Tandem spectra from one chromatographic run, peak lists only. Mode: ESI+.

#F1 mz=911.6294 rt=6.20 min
104.1061: 7, 119.0862: 4, 184.0715: 7, 204.0880: 4, 315.1749: 5, 319.1574: 4, 319.1804: 4, 358.1633: 8, 390.2394: 4, 440.2487: 4, 459.2428: 5, 507.3043: 4, 518.3195: 7, 804.9974: 4, 901.8163: 4, 907.6662: 4, 908.6887: 6, 911.6275: 100

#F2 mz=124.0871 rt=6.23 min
122.0106: 4, 124.0865: 100

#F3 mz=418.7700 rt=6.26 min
131.0011: 7, 154.9432: 6, 158.0406: 6, 184.0716: 16, 190.9633: 6, 192.9665: 7, 256.9781: 6, 277.1484: 10, 278.1464: 5, 293.1388: 6, 303.1880: 21, 313.2246: 8, 321.1997: 6, 365.1783: 6, 373.1726: 9, 395.1895: 7, 417.2216: 9, 418.7703: 100

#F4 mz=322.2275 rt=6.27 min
85.1044: 3, 95.0855: 4, 112.0293: 40, 121.0346: 11, 131.0002: 7, 149.0120: 10, 167.0240: 6, 211.2066: 7, 217.1284: 60, 223.0494: 16, 226.1302: 3, 285.1763: 4, 285.2454: 5, 286.1823: 3, 303.1831: 25, 304.1884: 4, 322.2281: 100

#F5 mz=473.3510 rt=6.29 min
112.0295: 12, 217.1287: 13, 223.0513: 9, 303.1839: 7, 322.2275: 100, 322.7297: 35, 323.2316: 11

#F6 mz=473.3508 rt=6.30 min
112.0286: 18, 121.0307: 4, 149.0123: 4, 217.1276: 6, 223.0525: 16, 303.1844: 10, 322.2275: 100, 322.7288: 42, 323.2285: 14, 359.2100: 5, 377.2348: 5, 473.3473: 6

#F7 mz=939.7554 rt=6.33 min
321.2099: 8, 339.2213: 38, 340.2259: 8, 345.2375: 21, 357.2315: 41, 358.2353: 8, 375.2426: 21, 639.4882: 100, 640.4921: 38, 641.4934: 9

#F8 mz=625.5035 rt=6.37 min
322.2254: 11, 322.7282: 4, 323.2565: 100, 324.2596: 22, 325.2354: 100, 326.2378: 12, 473.3495: 5, 540.0045: 5, 622.0294: 60, 623.0314: 19

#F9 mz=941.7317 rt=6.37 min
321.2120: 14, 339.2205: 50, 340.2279: 12, 345.2374: 19, 357.2315: 69, 358.2352: 15, 375.2444: 28, 639.4900: 100, 640.4930: 39, 641.4693: 51, 642.4741: 14, 643.4774: 7, 645.5006: 5

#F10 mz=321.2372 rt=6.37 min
81.0682: 16, 85.1037: 35, 95.0873: 27, 131.0018: 25, 149.0134: 18, 167.0232: 22, 177.1651: 15, 191.1794: 12, 211.2075: 16, 217.1285: 20, 237.2729: 15, 245.1033: 13, 247.2307: 15, 265.2484: 17, 285.1745: 20, 285.2443: 32, 303.1837: 100, 319.2224: 15

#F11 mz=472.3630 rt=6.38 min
85.1020: 7, 112.0292: 8, 149.0128: 6, 217.1258: 7, 223.0509: 12, 226.1311: 7, 267.1628: 6, 285.1841: 5, 303.1838: 25, 322.2264: 100, 322.7297: 69, 323.2332: 10, 331.2282: 11, 339.2200: 6, 342.7428: 6, 359.2104: 9, 377.2253: 5, 469.2808: 5

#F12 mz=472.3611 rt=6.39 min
131.0033: 10, 167.0203: 20, 175.1335: 7, 217.1262: 16, 284.2016: 7, 285.7361: 9, 286.1922: 7, 303.1826: 19, 321.2004: 7, 322.2272: 100, 322.7301: 51, 323.2276: 10, 331.2285: 11, 339.2159: 13, 342.7379: 12, 357.2378: 8, 359.2045: 9, 456.3807: 8

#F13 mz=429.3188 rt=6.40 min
104.1059: 3, 109.1042: 7, 125.0312: 4, 146.0770: 4, 157.0008: 3, 214.2606: 4, 303.1910: 5, 304.1912: 4, 330.2005: 3, 335.1914: 3, 352.0425: 4, 357.2356: 5, 358.2265: 5, 375.2478: 5, 379.7688: 4, 387.2170: 8, 427.3658: 18, 429.3187: 100

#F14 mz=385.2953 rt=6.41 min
82.9453: 6, 102.0572: 6, 162.0980: 7, 220.9431: 5, 236.1501: 9, 288.1357: 6, 293.1377: 7, 321.1938: 12, 325.2380: 14, 339.2106: 8, 347.2602: 8, 348.2248: 6, 350.0160: 5, 351.1951: 7, 357.2249: 8, 363.2643: 6, 367.2073: 6, 385.2922: 100

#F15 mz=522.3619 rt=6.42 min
86.0983: 7, 104.1082: 33, 124.9974: 7, 184.0734: 86, 258.1147: 6, 341.2986: 4, 504.3413: 6, 522.3582: 100

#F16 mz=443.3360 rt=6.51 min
118.0004: 7, 128.9549: 8, 136.0764: 17, 147.0442: 8, 149.0356: 8, 182.0813: 14, 187.1284: 7, 224.1337: 8, 253.2139: 8, 263.2450: 10, 287.2030: 7, 293.1744: 7, 311.2079: 9, 355.2170: 10, 391.1664: 10, 428.2826: 7, 441.3611: 8, 443.3333: 100

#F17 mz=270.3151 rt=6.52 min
85.0301: 7, 93.0703: 7, 95.0871: 5, 102.9694: 5, 109.0004: 8, 207.0505: 5, 230.1408: 18, 270.3143: 100

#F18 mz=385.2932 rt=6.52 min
120.0327: 7, 170.0731: 11, 175.1342: 7, 209.1887: 7, 295.1066: 11, 297.7510: 7, 301.1567: 6, 304.8516: 7, 310.3142: 7, 318.1915: 6, 322.2394: 7, 332.8825: 5, 350.9835: 6, 357.0835: 7, 382.9096: 10, 383.2003: 5, 383.2395: 5, 385.2902: 100

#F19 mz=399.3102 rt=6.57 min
85.0295: 25, 193.0917: 3, 231.9695: 2, 239.1439: 3, 262.8582: 3, 289.2051: 4, 293.1754: 2, 298.9123: 3, 317.1996: 5, 330.9178: 3, 337.1967: 3, 343.2235: 3, 348.2401: 8, 354.1435: 4, 354.2325: 3, 370.7061: 4, 377.9846: 3, 399.3053: 100

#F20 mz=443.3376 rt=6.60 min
80.9468: 2, 97.0660: 2, 101.0704: 3, 228.0367: 1, 281.1372: 2, 283.1564: 1, 311.1842: 2, 328.8802: 2, 334.2083: 2, 337.7649: 2, 369.1931: 1, 377.2345: 2, 408.3339: 2, 412.7497: 2, 441.2427: 3, 441.3035: 2, 441.3781: 3, 443.3344: 100

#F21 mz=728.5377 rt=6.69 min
243.1434: 4, 374.2589: 31, 374.7617: 13, 375.2624: 4, 377.2673: 100, 378.2693: 13, 551.3980: 10, 551.9002: 7

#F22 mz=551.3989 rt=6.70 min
99.0202: 9, 112.0282: 16, 161.1461: 10, 177.1048: 9, 198.9826: 12, 258.1157: 9, 263.2448: 9, 296.0721: 9, 319.1985: 9, 337.2053: 9, 366.7323: 9, 371.2241: 30, 374.2581: 100, 374.7577: 44, 375.2533: 20, 548.2875: 11, 549.3370: 10, 549.3734: 10

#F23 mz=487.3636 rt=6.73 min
82.9433: 1, 125.0708: 1, 162.1048: 1, 267.1286: 1, 279.1930: 1, 300.0585: 1, 313.2769: 5, 356.1472: 1, 366.3052: 1, 368.2920: 1, 386.6557: 2, 393.2148: 1, 403.1413: 1, 433.4893: 2, 452.2086: 1, 456.1717: 1, 484.4222: 1, 487.3644: 100

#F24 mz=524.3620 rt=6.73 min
86.0967: 7, 124.9981: 5, 133.0860: 6, 177.1087: 6, 184.0730: 100, 185.0770: 6, 221.1496: 5, 327.2012: 11, 328.2094: 7, 341.3076: 16, 342.3159: 7, 401.2616: 5, 401.3016: 4, 421.2773: 7, 522.3098: 4, 522.3576: 11

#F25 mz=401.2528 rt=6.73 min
85.0321: 9, 96.0908: 4, 184.0782: 5, 283.2625: 5, 317.1970: 5, 364.2934: 4, 398.8955: 5, 399.2185: 6, 399.3079: 100

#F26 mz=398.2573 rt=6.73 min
85.0272: 94, 106.0670: 45, 131.0004: 43, 133.1001: 59, 147.1200: 45, 197.0868: 51, 197.1332: 53, 199.0376: 53, 201.0149: 65, 212.0917: 61, 259.2402: 43, 287.2475: 49, 288.2402: 100, 315.1403: 43, 337.2122: 67, 368.7482: 61, 379.2921: 47, 398.2522: 98

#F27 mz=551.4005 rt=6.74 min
81.0690: 5, 131.0012: 7, 137.1336: 5, 149.0090: 6, 197.1251: 10, 206.1239: 11, 243.1476: 5, 252.1485: 5, 319.1934: 6, 337.2027: 19, 337.2830: 5, 374.2583: 100, 374.7617: 60, 375.2640: 13, 376.7598: 6, 393.2340: 7, 394.7764: 15, 549.2874: 5

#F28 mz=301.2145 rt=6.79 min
131.0164: 9, 138.9048: 6, 165.0810: 10, 184.0745: 7, 240.0963: 6, 246.0515: 9, 285.1779: 10, 290.1535: 7, 299.1507: 16, 301.2146: 100

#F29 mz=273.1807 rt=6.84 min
83.0867: 8, 85.0300: 6, 88.0696: 6, 89.0633: 7, 104.0785: 5, 111.0573: 7, 137.0241: 6, 149.0091: 6, 171.0290: 5, 190.0301: 8, 194.0955: 7, 195.1412: 7, 208.0461: 6, 230.1445: 6, 230.2222: 11, 248.2332: 6, 271.3231: 7, 273.1787: 100

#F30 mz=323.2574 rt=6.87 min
83.0868: 5, 109.1027: 5, 160.9507: 5, 168.0525: 3, 179.1169: 9, 211.0842: 4, 217.1101: 5, 240.1125: 3, 247.2427: 5, 248.1482: 4, 281.0007: 5, 299.1236: 3, 317.9556: 5, 321.1294: 6, 323.2546: 100

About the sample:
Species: Homo sapiens
Instrument: impact
Extract: ethanol-water (9:1)
Method: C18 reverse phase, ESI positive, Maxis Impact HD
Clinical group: healthy
Time: day 6
Material: feces
Title: Malawi Legume Study
